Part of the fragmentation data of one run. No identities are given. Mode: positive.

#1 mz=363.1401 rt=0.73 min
**Dominant (>20%)** 260.1025 278.1139 304.0908
**Intermediate (5-20%)** 84.0779 86.0340 111.0533 150.0525 232.1068 261.0980 305.0918

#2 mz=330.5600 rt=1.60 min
**Dominant (>20%)** 162.0537 202.0157 246.0052
**Intermediate (5-20%)** 163.0584 184.0048 199.9993 206.0124 220.0264 264.0171 282.0270

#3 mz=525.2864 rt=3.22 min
**Dominant (>20%)** 525.2875
**Intermediate (5-20%)** 84.0811 86.0951 110.0696 136.0750 156.0745 187.1051 309.1653 354.1192 523.2806

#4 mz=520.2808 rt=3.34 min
**Dominant (>20%)** 206.1162 220.1320 425.2427 520.2789
**Intermediate (5-20%)** 107.0473 112.1099 149.0594 207.1195 277.1900 426.2441

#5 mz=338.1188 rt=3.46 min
**Dominant (>20%)** 136.0735 164.0693
**Intermediate (5-20%)** 124.0756 165.0710 182.0810 198.0420 313.1552
**Minor (<5%)** 107.0482 120.0863 156.0746

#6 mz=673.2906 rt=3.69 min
**Dominant (>20%)** 343.1634 344.1725 345.1764 469.2560 548.2083 673.2884
**Intermediate (5-20%)** 470.2608 549.2086
**Minor (<5%)** 468.2504 550.2032

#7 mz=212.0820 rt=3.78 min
**Dominant (>20%)** 107.0479 148.0738 186.0219 187.0053 204.0331 205.0163
**Intermediate (5-20%)** 121.0629 149.0580 188.0093 212.0816

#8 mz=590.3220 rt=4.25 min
**Dominant (>20%)** 206.1157 299.1752 424.2595 442.2685 470.2886
**Intermediate (5-20%)** 277.1880 335.2322 343.1653 344.1697 476.2815

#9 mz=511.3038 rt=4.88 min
**Dominant (>20%)** 511.3021
**Minor (<5%)** 122.0680 145.1011 149.0933 159.1167 302.1393 411.2824 415.2217 509.2893 509.3862

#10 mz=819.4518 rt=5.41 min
**Dominant (>20%)** 819.4504
**Intermediate (5-20%)** 361.0733
**Minor (<5%)** 329.1708 343.0630 345.2027 349.1424 351.2085 362.0783 363.1465 817.4487

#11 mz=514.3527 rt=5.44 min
**Dominant (>20%)** 447.2432 465.2508 512.3351 514.3506
**Intermediate (5-20%)** 135.1166 429.2327 430.2351 466.2520 511.2398 511.3144

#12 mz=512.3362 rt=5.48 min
**Dominant (>20%)** 512.3372
**Minor (<5%)** 484.3471 494.3290

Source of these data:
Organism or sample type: Mus musculus
Instrument: maXis
Material: feces
Treatment: Salmonella infection
Health: healthy
Time: day 15
Extract: 50% methanol
Method: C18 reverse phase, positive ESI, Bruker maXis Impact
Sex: female
Project: SEED - Mouse Fecal Samples
Tags: mouse, fecal, CMI, SEED
Accession: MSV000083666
